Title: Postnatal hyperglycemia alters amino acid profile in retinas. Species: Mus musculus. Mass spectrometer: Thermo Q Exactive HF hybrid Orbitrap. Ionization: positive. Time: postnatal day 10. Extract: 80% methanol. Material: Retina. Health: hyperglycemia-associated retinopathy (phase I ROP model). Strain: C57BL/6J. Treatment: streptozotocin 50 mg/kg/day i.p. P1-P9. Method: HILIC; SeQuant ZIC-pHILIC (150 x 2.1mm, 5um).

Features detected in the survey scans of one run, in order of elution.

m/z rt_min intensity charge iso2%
115.0507 9.04 9.4e5 - -
589.1729 9.07 1.3e6 1 -
567.1907 9.07 4.9e5 - -
133.0608 9.09 3.3e6 1 -
116.0931 9.09 3.0e6 - -
121.0813 9.11 1.2e6 - -
399.1621 9.11 9.2e5 1 -
116.0252 9.16 5.1e5 - -
203.1388 9.19 1.3e6 1 -
117.0678 9.21 1.7e6 1 -
157.0970 9.21 1.1e6 1 -
116.0261 9.21 5.2e5 - -
116.0707 9.24 5.3e8 1 -
122.0845 9.24 5.5e7 - -
70.0658 9.24 1.7e7 1 -
231.1337 9.24 2.5e6 1 -
121.0813 9.24 1.7e6 - -
327.1580 9.24 6.1e5 - -
75.0763 9.26 1.2e6 - -
138.0525 9.26 8.2e5 - -
116.0936 9.28 5.4e6 1 -
241.1543 9.28 4.0e6 1 1
160.0966 9.30 8.1e5 - -
116.0932 9.33 4.6e6 1 -
189.1230 9.33 6.7e5 1 -
231.1700 9.42 1.1e6 1 -
116.0939 9.44 1.3e6 - -
116.0489 9.44 1.1e6 - -
182.1265 9.44 9.2e5 1 -
182.0376 9.44 7.7e5 1 -
123.0442 9.47 5.1e6 1 -
170.0922 9.47 3.7e6 1 -
119.0493 9.47 2.3e6 1 -
116.0482 9.47 9.1e5 - -
118.0653 9.47 6.1e5 - -
182.0810 9.50 1.3e8 1 1
165.0544 9.50 1.6e7 1 -
136.0756 9.50 1.4e7 1 -
192.1081 9.50 1.1e7 - -
147.0440 9.50 2.1e6 1 -
234.0767 9.50 1.8e6 - -
91.0548 9.50 1.6e6 1 -
204.0629 9.50 1.5e6 1 -
226.0447 9.50 1.2e6 1 -
198.0887 9.50 1.1e6 1 -
95.0497 9.50 8.6e5 - -
174.0847 9.50 8.5e5 - -
145.0995 9.50 8.1e5 - -
363.1546 9.50 6.7e5 1 -
212.0948 9.52 1.1e7 - -
229.1544 9.52 3.2e6 1 -
191.1048 9.52 4.8e5 - -
173.0921 9.54 1.9e6 1 -
162.1486 9.54 1.3e6 - -
214.0904 9.54 4.6e5 - -
162.0748 9.57 2.6e6 - -
146.0812 9.59 6.8e6 1 -
134.0812 9.61 1.3e6 1 -
230.0632 9.61 7.9e5 1 -
244.1289 9.61 5.6e5 1 -
282.1193 9.69 2.4e6 1 -
162.1860 9.69 6.4e5 - -
163.0783 9.71 5.3e5 - -
233.0628 9.71 4.5e5 - -
162.1121 9.73 7.2e8 1 1
163.1098 9.75 2.2e6 1 17
102.0918 9.75 1.1e6 1 -
103.0394 9.75 7.9e5 - -
160.1333 9.78 5.4e7 1 1
146.1175 9.80 5.9e7 1 -
162.0746 9.80 6.8e6 1 -
247.0574 9.80 8.1e5 - -
160.1708 9.82 4.3e5 - -
162.0767 9.86 7.5e5 - -
259.0922 9.89 1.7e6 1 -
146.9803 9.89 6.6e5 - -
385.1284 9.91 6.1e6 1 3
162.1511 9.93 4.8e5 - -
203.0524 9.95 2.4e6 - -
166.0531 9.97 9.8e5 1 -
322.1065 9.97 9.6e5 1 4
172.0669 9.97 5.2e5 - -
219.0974 10.00 7.5e5 1 -
406.1318 10.16 5.6e5 1 2
212.0948 10.18 7.4e6 - -
118.0865 10.21 5.4e6 1 -
274.0918 10.21 6.6e5 1 -
384.1499 10.21 4.8e5 1 -
132.0656 10.23 7.7e5 1 -
100.0762 10.23 7.0e5 1 -
159.0513 10.25 5.2e5 1 -
183.0863 10.28 6.1e5 1 -
148.0603 10.30 1.8e6 1 -
102.0555 10.30 5.3e5 1 -
205.0681 10.34 3.8e6 1 1
90.0555 10.39 1.8e7 1 -
176.1280 10.39 7.3e5 1 -
91.0589 10.39 6.0e5 1 -
104.0710 10.50 3.5e7 1 -
105.0743 10.50 1.7e6 1 1
